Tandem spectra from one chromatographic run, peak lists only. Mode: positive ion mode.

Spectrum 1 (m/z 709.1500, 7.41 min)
123.0813,5 137.0565,5 189.1611,4 197.0803,6
207.0334,6 212.1035,4 255.1198,8 325.1805,4
342.1628,4 343.2691,5 405.2656,5 430.0963,5
579.9819,4 709.1475,100

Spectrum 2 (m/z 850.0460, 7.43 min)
81.0700,8 123.0432,11 209.0791,10 212.9148,8
213.9484,6 225.9303,6 227.9268,7 245.9356,12
274.9718,6 299.9283,8 675.9916,11 808.0040,100
809.0064,21 850.0434,10

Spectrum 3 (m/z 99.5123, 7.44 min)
79.0000,11 83.0841,9 88.0044,100 89.0019,59
92.9837,13 97.0091,36 98.0080,10

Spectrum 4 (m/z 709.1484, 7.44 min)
97.0279,10 113.0617,18 115.0800,14 121.0966,11
123.0418,21 135.1142,13 181.0853,10 197.0774,17
211.0925,10 226.0432,11 253.1094,14 267.1204,11
341.1653,10 709.1458,100

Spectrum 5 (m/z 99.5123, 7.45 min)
78.9995,26 83.0865,27 84.0030,21 88.0049,88
89.0013,16 93.0049,22 97.0099,100 97.9564,11
98.0059,18

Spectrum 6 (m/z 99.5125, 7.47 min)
78.9998,29 79.9961,4 83.0875,12 83.9950,11
87.0024,12 88.0051,100 97.0106,60

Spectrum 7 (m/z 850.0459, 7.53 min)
181.0830,9 197.0792,8 209.0832,5 245.9406,14
246.9200,7 279.1580,7 283.1152,6 319.9289,7
451.9619,7 469.2076,6 635.9735,5 675.9814,18
807.9987,100 850.0541,11

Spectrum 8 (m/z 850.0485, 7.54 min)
123.0413,8 175.9919,6 177.0861,7 179.1066,7
227.9284,12 246.9202,9 248.9163,7 313.1217,6
432.1861,5 563.9692,6 675.9690,13 807.9988,100
809.0013,13 850.0421,18

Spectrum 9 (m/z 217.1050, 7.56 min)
102.9667,4 128.1385,8 174.9565,6 175.1124,8
217.1046,100

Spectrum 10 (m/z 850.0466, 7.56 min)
123.0440,8 137.0551,8 164.9580,9 209.0820,10
245.9383,13 247.9308,6 359.9437,6 563.9602,8
655.9753,11 675.9858,12 676.9861,7 807.9977,100
808.9958,15 850.0472,23

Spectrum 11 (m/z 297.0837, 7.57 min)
95.0848,35 123.0418,72 126.0273,27 181.0848,36
191.0040,41 235.1302,29 237.1103,29 248.9857,30
265.0176,51 281.0532,88 282.0512,52 283.0329,47
295.1137,100 295.1509,100

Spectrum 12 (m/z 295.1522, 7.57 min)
137.0592,39 181.0793,33 186.1890,37 191.0004,55
221.0802,33 235.1274,49 237.1038,41 264.1264,37
265.0206,38 267.0064,44 283.0371,34 283.0934,36
293.1771,56 295.1511,100

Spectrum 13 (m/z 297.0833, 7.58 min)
123.0416,41 123.0801,42 181.0843,41 207.0325,31
221.1164,23 226.0468,26 235.1355,31 248.9882,63
265.0239,38 267.0026,41 281.0519,52 283.0347,47
295.1174,100 295.1511,53

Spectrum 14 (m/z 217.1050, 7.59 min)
112.9683,12 115.9634,10 129.0682,12 133.9282,24
135.9285,13 157.0322,12 174.9860,7 177.9862,12
181.0923,8 188.0724,9 189.1245,13 194.9913,8
201.1068,12 217.1068,100

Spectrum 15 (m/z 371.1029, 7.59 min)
95.0469,23 107.0889,24 111.0808,24 122.1045,22
123.0429,59 211.0983,34 250.9635,27 266.9968,49
285.0111,53 286.0036,26 299.0655,27 355.0674,100
356.0718,30 369.1971,97

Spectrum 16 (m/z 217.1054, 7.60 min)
116.9456,10 116.9742,11 127.0429,13 140.0805,9
143.0718,4 147.1025,9 158.0818,11 197.0467,5
210.8804,5 217.1054,100

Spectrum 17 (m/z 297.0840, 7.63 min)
121.1038,41 123.0453,57 177.0869,48 195.0967,42
207.0358,83 225.0433,79 231.0603,42 248.9903,100
265.0232,72 267.0019,65 281.0513,86 283.0339,57
295.1188,65 295.1439,44

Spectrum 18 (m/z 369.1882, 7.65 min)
123.0430,87 136.0549,29 137.0598,53 138.0632,26
183.0643,30 197.0653,31 197.0830,40 209.0804,40
237.1082,100 267.0055,65 268.9800,21 355.0722,73
367.1685,61 367.2081,39

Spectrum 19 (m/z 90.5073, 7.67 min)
78.9991,81 83.9946,18 87.0046,19 88.0053,100
89.0013,43

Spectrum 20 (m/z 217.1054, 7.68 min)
115.9653,15 133.9747,9 198.0686,21 217.1067,100

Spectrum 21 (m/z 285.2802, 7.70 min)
83.0496,36 95.0887,26 97.0644,24 107.0732,26
117.9634,19 153.1690,19 175.1097,20 225.1194,22
234.8984,26 239.8833,22 240.8720,23 245.8829,23
261.9024,58 285.2763,100

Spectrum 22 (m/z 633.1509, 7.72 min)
123.0416,4 207.0292,3 223.0629,2 225.0577,2
287.0072,2 299.0859,3 301.0605,2 329.1524,2
356.0815,2 357.0689,8 371.0957,4 373.1026,4
631.4503,2 633.1495,100

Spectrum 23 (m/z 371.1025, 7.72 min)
91.0581,25 181.0842,18 248.9913,16 249.9928,15
251.9682,15 267.0028,52 268.0048,14 281.0530,19
283.0316,16 285.0111,100 286.0051,14 299.0579,16
355.0703,87 369.1844,47

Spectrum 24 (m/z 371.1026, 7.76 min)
91.0571,13 225.0452,10 248.9875,13 250.9690,15
266.9998,40 268.9818,25 285.0106,61 286.0092,17
287.0037,13 299.0629,17 355.0708,100 356.0750,22
357.0639,16 369.1904,10

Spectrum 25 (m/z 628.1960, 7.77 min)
207.0323,53 223.0647,85 225.0437,57 266.9996,55
281.0518,31 285.0112,46 297.0851,20 299.0624,43
355.0727,86 356.0689,31 371.1017,100 372.0991,41
373.0987,24 429.0919,23

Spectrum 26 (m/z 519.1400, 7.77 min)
147.0661,50 149.0457,100 167.0560,43 239.0977,26
281.0523,30 299.0626,74 326.9673,27 344.9776,61
345.9782,18 346.9745,21 359.0310,19 415.0377,66
416.0396,18 417.0380,22

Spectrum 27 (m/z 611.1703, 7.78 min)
207.0328,25 223.0642,38 225.0474,29 250.9696,13
266.9990,27 281.0535,31 285.0099,20 299.0656,21
355.0696,100 356.0681,32 359.0252,17 371.1035,61
372.1057,19 609.3628,50

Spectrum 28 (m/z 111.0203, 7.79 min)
78.9986,50 79.9962,13 83.9971,14 87.0049,13
88.0045,94 89.0024,25 91.0069,3 97.0099,100
98.0028,25 100.0128,21 101.0105,5 106.0153,30
107.0132,10 109.0191,7

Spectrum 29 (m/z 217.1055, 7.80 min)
81.0671,8 91.0529,8 92.9030,9 95.0809,9
115.0776,10 116.9696,7 132.9761,7 135.9236,14
139.1323,9 191.1504,9 193.9534,7 194.9901,7
199.1912,6 217.1060,100

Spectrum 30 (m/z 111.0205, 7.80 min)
78.9989,47 79.9971,9 83.9966,17 87.0035,6
88.0044,94 89.0018,25 97.0100,100 98.0035,23
100.0148,12 101.0102,4 106.0147,37 107.0158,4
109.0205,7 111.0181,5

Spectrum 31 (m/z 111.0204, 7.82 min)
77.9984,4 78.9989,30 79.9974,8 83.9961,10
87.0035,5 88.0046,88 89.0013,18 92.0062,5
97.0102,100 98.0045,21 100.0126,15 101.0111,5
106.0154,32 109.0195,11

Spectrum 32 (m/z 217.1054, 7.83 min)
112.1221,5 133.9294,14 135.9238,7 137.0943,11
139.0011,6 142.0639,6 146.0829,11 150.0870,10
154.9938,7 156.0511,9 217.1058,100

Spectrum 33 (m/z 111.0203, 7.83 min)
78.9985,38 79.9964,14 83.9980,12 87.0056,4
88.0042,100 89.0034,15 93.0019,13 96.0114,5
97.0092,95 98.0065,25 100.0130,14 101.0151,5
106.0150,27 109.0186,12

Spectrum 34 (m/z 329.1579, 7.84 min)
83.0845,19 86.0958,16 123.0387,22 132.9763,15
137.0572,26 138.0581,22 139.0741,15 181.0854,20
191.0359,15 197.0842,22 198.0812,17 327.1446,18
327.1790,16 329.1566,100

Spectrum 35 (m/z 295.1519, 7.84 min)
77.0020,23 121.0975,30 177.0859,27 191.0012,31
209.0091,30 235.1326,38 237.1097,30 248.9852,45
277.1846,23 281.0490,47 283.0290,44 293.1377,48
293.1808,31 295.1514,100

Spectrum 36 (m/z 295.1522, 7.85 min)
123.1195,34 125.0880,20 135.1082,20 179.0998,19
181.0850,32 191.0001,22 192.9616,20 225.0384,30
237.1140,20 267.0054,44 277.1406,21 293.1351,31
293.1786,25 295.1515,100

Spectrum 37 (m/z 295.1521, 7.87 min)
95.0515,37 98.0651,43 123.0415,38 125.1341,47
135.0450,40 183.0635,75 191.1037,38 233.0990,53
248.9876,43 251.1344,51 277.1764,57 278.0367,42
281.0497,87 293.1693,100

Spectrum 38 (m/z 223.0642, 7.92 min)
77.9040,10 125.0555,11 126.9745,12 141.9364,17
153.9538,16 155.9751,11 157.9828,10 160.9475,11
190.9993,45 192.0025,11 200.9745,27 207.0306,90
209.0105,29 223.0650,100

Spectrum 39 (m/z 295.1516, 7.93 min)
97.0265,37 113.0632,42 127.0784,37 193.0943,60
207.0981,50 223.0959,39 237.0777,35 250.9894,40
253.1512,44 265.0211,37 281.0511,61 283.0297,54
293.1348,46 293.1747,100

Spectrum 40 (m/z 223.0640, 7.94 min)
102.9472,13 118.9982,17 123.0764,12 137.9613,13
164.9825,15 165.0893,12 182.9622,28 191.0034,63
192.0009,16 198.9782,13 207.0346,100 208.0323,34
209.0145,39 211.8687,12

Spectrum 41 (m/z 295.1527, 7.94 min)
101.0596,23 111.0057,21 123.0409,24 123.0819,18
131.0082,18 195.1007,35 222.0823,18 248.9888,44
265.0225,35 266.9985,45 281.0549,69 283.0258,23
293.1413,29 295.1490,100

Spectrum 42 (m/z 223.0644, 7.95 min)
102.9480,24 112.9311,27 137.9626,40 141.9378,16
160.0925,23 160.9568,24 191.0013,63 192.0020,48
192.9952,18 198.9817,18 207.0332,100 208.0343,61
209.0119,53 223.0672,71

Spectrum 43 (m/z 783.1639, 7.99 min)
97.0686,28 99.0454,41 122.0370,38 123.0405,64
191.0705,50 250.1214,27 263.1650,30 267.1232,32
353.1939,39 441.2137,34 453.2205,34 467.2303,32
779.4150,28 783.1669,100

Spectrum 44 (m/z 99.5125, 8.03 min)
78.9999,25 83.0852,5 83.9419,7 84.9949,5
88.0052,100 89.0044,14 93.0572,5 97.0097,99
98.0063,32

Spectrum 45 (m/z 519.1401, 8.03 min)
147.0682,35 149.0453,35 167.0545,29 207.0365,23
223.0637,18 239.0974,18 265.0198,30 281.0547,57
299.0629,100 300.0595,32 344.9781,20 359.0322,24
415.0411,40 517.2643,25

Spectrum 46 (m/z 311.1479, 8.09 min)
95.0477,23 123.0421,36 123.1146,19 149.1269,14
169.0500,18 179.0706,30 181.0828,54 225.0439,20
253.1118,15 255.1205,17 293.2769,16 309.1326,47
309.1705,39 311.1490,100

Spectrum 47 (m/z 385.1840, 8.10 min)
101.0610,36 113.0614,39 121.0625,45 123.0440,88
137.0571,96 181.0892,32 183.0613,39 197.0792,52
207.0335,96 225.0446,37 255.1340,33 383.1706,70
383.2122,33 385.1820,100

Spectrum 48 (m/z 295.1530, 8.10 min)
123.0828,25 133.1066,27 178.9643,25 191.0004,30
193.0801,30 209.0090,32 221.1180,36 239.1237,23
248.9886,23 251.1233,22 281.0490,39 293.1357,50
293.1748,57 295.1553,100

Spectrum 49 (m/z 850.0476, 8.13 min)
123.0417,19 183.9550,6 193.0869,7 212.9205,5
228.9083,8 251.1257,9 253.1395,5 471.1953,6
563.9622,6 675.9810,14 807.9968,100 809.0027,19
848.4185,8 850.0440,14

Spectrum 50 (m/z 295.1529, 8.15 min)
85.0642,36 123.0420,32 128.9762,24 187.9989,26
195.0668,24 201.1568,24 207.0336,26 237.1067,42
243.1064,26 266.9925,46 281.0498,100 283.0288,25
293.1433,56 295.1510,89

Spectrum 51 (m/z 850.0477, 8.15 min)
123.0421,8 181.0823,7 197.0787,15 209.0791,8
211.0909,5 228.9152,5 236.9610,5 247.0085,6
543.9601,5 675.9724,12 676.9880,6 808.0012,100
808.9955,24 850.0490,9

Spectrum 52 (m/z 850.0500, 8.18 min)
81.0696,5 121.0646,5 137.0582,6 227.9272,11
236.9613,5 245.9374,8 283.1151,8 369.1487,7
523.9481,5 563.9686,5 675.9871,11 807.9954,100
808.9968,19 850.0464,7

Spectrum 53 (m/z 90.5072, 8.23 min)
78.9989,35 83.9978,13 87.0048,12 88.0038,100
88.0524,5 89.0012,23

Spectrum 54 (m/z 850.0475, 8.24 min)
123.0413,8 181.0846,7 197.0782,5 212.9143,4
227.9252,6 245.9383,8 247.0053,4 248.9170,5
583.9753,5 675.9841,8 676.9763,4 808.0044,100
809.0156,14 850.0530,12

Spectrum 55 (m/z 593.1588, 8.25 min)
147.0656,78 149.0467,84 167.0560,58 221.0848,65
239.0959,100 299.0634,71 300.0617,29 326.9653,33
344.9791,32 355.0716,72 400.9836,64 415.0382,79
418.9950,87 489.0556,37

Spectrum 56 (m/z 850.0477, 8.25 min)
121.0645,7 123.0423,9 137.0568,8 193.0835,6
227.9268,16 228.9119,14 245.9471,8 248.9192,12
255.1194,7 563.9598,6 675.9785,33 808.0019,100
809.0058,20 850.0516,16

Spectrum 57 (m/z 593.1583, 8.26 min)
147.0652,53 149.0454,100 167.0573,67 221.0856,40
239.0958,76 281.0546,54 299.0616,85 326.9651,39
344.9775,36 355.0743,70 400.9883,51 401.9854,34
415.0367,51 418.9965,70

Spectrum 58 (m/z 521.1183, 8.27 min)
91.0580,66 97.0643,73 111.0834,72 137.0579,45
149.0453,58 221.1104,55 237.1150,48 255.1190,53
299.0724,66 359.0203,42 415.0448,100 518.2775,55
519.2406,52 519.3647,53

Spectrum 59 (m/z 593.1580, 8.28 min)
123.0429,25 147.0669,83 149.0458,100 167.0572,50
221.0851,34 239.0945,56 299.0653,72 310.3157,25
355.0735,67 356.0718,28 400.9848,44 415.0365,57
418.9998,69 489.0553,30

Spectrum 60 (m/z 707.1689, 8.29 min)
123.0393,2 181.0839,2 207.0367,3 223.1021,2
299.0623,4 329.1649,2 355.0695,4 357.0713,4
371.1033,3 372.0954,4 373.1042,5 431.0888,3
705.3694,3 707.1701,100

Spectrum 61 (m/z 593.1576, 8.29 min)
123.0417,33 147.0675,68 149.0449,40 221.0840,59
239.0943,45 299.0643,35 310.3095,100 344.9797,32
351.1730,31 355.0735,54 400.9829,39 401.9829,31
415.0373,33 418.9947,30

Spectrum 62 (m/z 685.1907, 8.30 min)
147.0651,30 149.0463,31 207.0339,60 223.0658,51
225.0434,63 266.9998,53 285.0090,35 299.0627,44
355.0707,100 359.0320,60 371.1014,80 429.0887,86
430.0877,39 445.1191,34

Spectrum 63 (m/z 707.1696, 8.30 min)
223.0624,5 225.0426,3 226.0445,2 266.9968,3
299.0656,2 356.0705,3 357.0690,4 371.1051,3
372.1015,4 373.1003,5 429.0876,3 431.0836,2
447.1166,2 707.1683,100

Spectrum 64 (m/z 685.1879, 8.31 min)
149.0449,37 207.0322,50 223.0641,81 225.0441,66
267.0007,66 281.0507,49 285.0090,47 299.0621,35
355.0711,100 356.0725,38 359.0271,55 371.1030,89
429.0899,59 445.1213,35

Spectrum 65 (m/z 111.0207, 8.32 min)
78.9994,25 79.9977,6 83.9982,20 84.9947,7
88.0046,100 88.8772,4 89.0041,19 97.0091,56
98.0057,27 98.9971,10 100.0125,7 101.0105,4
105.9912,3 106.0163,9

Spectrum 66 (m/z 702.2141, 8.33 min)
123.0411,33 137.0604,32 149.0456,28 207.0335,43
223.0647,40 225.0444,100 266.9984,37 281.0536,46
285.0088,40 299.0627,56 355.0665,32 371.1068,77
429.0853,51 699.4210,31

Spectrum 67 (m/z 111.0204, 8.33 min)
78.9990,32 83.9961,8 87.0106,2 88.0042,100
89.0029,25 93.0031,3 96.0083,3 97.0097,78
98.0033,19 100.0132,13 106.0152,35 107.0109,6
109.0196,9

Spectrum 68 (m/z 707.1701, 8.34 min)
123.0425,15 137.0572,21 181.0869,30 211.0976,23
226.0468,17 323.1123,16 329.1588,18 399.1347,14
459.3252,14 491.2896,18 521.1600,15 579.9758,17
705.3634,16 707.1721,100

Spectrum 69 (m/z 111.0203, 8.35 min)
78.9989,25 79.9956,5 83.9970,10 88.0044,78
89.0016,24 91.0085,5 93.0026,3 97.0094,100
98.0067,30 100.0117,15 101.0095,7 106.0146,22
107.0135,7 109.0191,12

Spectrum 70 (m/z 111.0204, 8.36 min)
78.9991,43 79.9956,6 83.9968,14 87.0046,3
88.0039,100 89.0025,23 93.0006,3 94.0004,4
97.0097,76 98.0054,28 100.0124,13 101.0118,8
106.0153,24 109.0182,7

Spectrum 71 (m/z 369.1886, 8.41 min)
97.0670,19 107.0124,20 121.0642,21 123.0435,52
123.0757,19 164.0802,26 181.0833,26 197.0802,23
209.0790,29 255.1215,30 355.0715,48 356.0674,20
367.1721,67 369.1863,100

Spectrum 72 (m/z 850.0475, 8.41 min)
123.0397,6 181.0835,5 193.0797,8 197.0807,6
227.9257,11 228.9124,9 285.2456,5 299.2555,5
329.1574,4 509.4574,7 675.9828,10 807.9999,100
809.0016,19 850.0444,12

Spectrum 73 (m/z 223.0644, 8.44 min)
137.9625,34 141.9363,60 153.0580,25 155.9707,32
156.9780,36 180.9415,28 182.9601,70 191.0027,34
200.9770,45 206.0845,29 207.0332,100 208.0335,69
209.0167,88 223.0630,78

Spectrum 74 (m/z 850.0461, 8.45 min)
123.0440,9 175.9889,5 197.0775,9 209.0771,6
215.9653,6 236.9566,6 245.9365,9 248.9175,7
509.4626,6 563.9676,7 675.9772,11 807.9990,100
809.0010,25 850.0518,12

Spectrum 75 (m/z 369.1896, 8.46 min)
111.0788,32 121.0634,24 123.0399,43 179.0682,24
179.1034,24 183.0660,28 193.0012,35 197.0758,23
211.0943,32 221.1077,35 253.1084,28 355.0733,24
367.1784,39 369.1892,100

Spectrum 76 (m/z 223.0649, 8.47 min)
113.9439,12 125.0723,20 155.9716,12 159.9451,16
165.0742,15 178.9721,14 182.9639,40 191.0015,39
200.9733,25 201.9732,12 207.0316,100 207.0746,13
209.0096,56 223.0628,79

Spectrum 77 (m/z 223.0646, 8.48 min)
133.0106,21 137.9637,23 138.9696,23 159.9453,18
171.0685,14 182.9659,22 191.0052,44 192.0035,14
200.9719,49 201.9659,14 205.1233,19 207.0323,42
209.0142,23 223.0627,100

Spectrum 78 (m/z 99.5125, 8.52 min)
78.9989,73 79.9972,14 83.0462,10 83.0873,28
87.0046,15 88.0043,43 89.0037,10 97.0096,100
98.0076,56

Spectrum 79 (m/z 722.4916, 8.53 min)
101.0616,18 123.0412,28 165.0510,18 327.0779,58
383.1454,21 439.2088,53 495.2676,83 496.2722,24
607.3895,23 663.4515,25 664.4658,19 685.4361,100
686.4324,19 719.3539,15

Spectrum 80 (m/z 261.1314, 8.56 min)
86.9538,11 121.1028,11 141.0702,10 147.0620,7
151.0618,8 162.1095,11 167.1051,9 174.0033,11
179.1467,8 215.8927,8 219.9704,9 225.1115,10
229.0488,8 261.1303,100

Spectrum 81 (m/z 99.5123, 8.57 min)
78.9986,33 80.9954,15 88.0044,31 89.0014,31
90.0010,15 93.9984,4 97.0089,100 98.0067,13

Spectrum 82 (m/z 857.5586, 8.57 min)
123.0441,7 136.0633,3 195.1021,3 221.1142,5
235.1346,4 251.1305,3 263.1443,3 311.1439,3
337.1972,3 381.1756,4 405.1443,3 447.1720,4
615.3282,6 857.5607,100

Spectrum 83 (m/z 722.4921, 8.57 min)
123.0428,16 165.0554,10 197.0804,13 251.0464,16
327.0777,60 383.1506,14 439.2021,43 495.2686,65
496.2747,38 607.3920,16 663.4477,60 664.4640,21
685.4339,100 686.4357,35

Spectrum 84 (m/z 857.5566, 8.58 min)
123.0383,5 123.0792,5 137.0557,10 141.0869,5
181.0927,4 197.0787,7 209.0795,7 211.0955,4
300.2669,6 405.1353,7 406.1448,4 443.2236,6
491.2609,5 857.5569,100

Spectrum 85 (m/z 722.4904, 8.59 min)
123.0426,13 137.0617,10 327.0798,75 383.1512,19
439.2033,65 440.2083,20 495.2697,58 496.2723,25
551.3247,15 607.3911,30 663.4607,77 664.4554,33
685.4382,100 686.4356,22

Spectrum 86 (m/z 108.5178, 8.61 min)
87.0042,100 88.0061,44 97.0098,66 100.0432,10
106.0099,19

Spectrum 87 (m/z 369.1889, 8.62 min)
95.0877,26 99.0408,49 113.0623,32 121.0610,41
121.1003,31 123.0410,44 137.0546,45 163.1136,35
183.0609,31 355.0677,36 356.0842,35 367.1801,36
367.2152,60 369.1871,100

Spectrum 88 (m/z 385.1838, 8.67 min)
119.0853,41 123.0422,94 137.0545,47 138.0610,39
149.0479,47 197.0807,68 207.0331,79 209.0139,36
225.0449,100 255.1185,52 309.1370,38 383.1614,63
383.2017,52 385.1895,87

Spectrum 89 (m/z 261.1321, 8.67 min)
95.0870,9 100.0758,8 104.9914,9 114.0308,10
144.0875,8 151.0740,11 155.1045,10 158.9640,9
187.8836,9 211.0516,10 216.0631,10 216.8819,9
241.2779,7 261.1318,100

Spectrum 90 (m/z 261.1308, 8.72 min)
84.9577,4 101.0328,6 115.0791,6 116.9649,5
134.0708,9 136.0783,8 137.0505,7 167.0687,5
168.1108,6 173.9458,5 207.0310,5 241.8821,6
259.2684,4 261.1313,100

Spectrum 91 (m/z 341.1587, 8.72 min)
97.0639,22 137.0581,26 161.1281,19 180.1505,18
181.0827,19 183.0696,19 193.0825,28 197.0766,35
255.1286,21 339.1412,22 339.1787,43 339.2422,25
339.3506,24 341.1587,100

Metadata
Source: Eggerthella lenta
Acquired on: maXis
Preparation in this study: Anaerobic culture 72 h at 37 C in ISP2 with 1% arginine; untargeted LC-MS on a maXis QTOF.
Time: 72 h
Method: maXis
Medium: ISP2 with 1% arginine
Setting: anaerobic, 37 C
Strain: MR1n12
Data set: UCSF E lenta cultures of 30 isolates
Tags: culture
Repository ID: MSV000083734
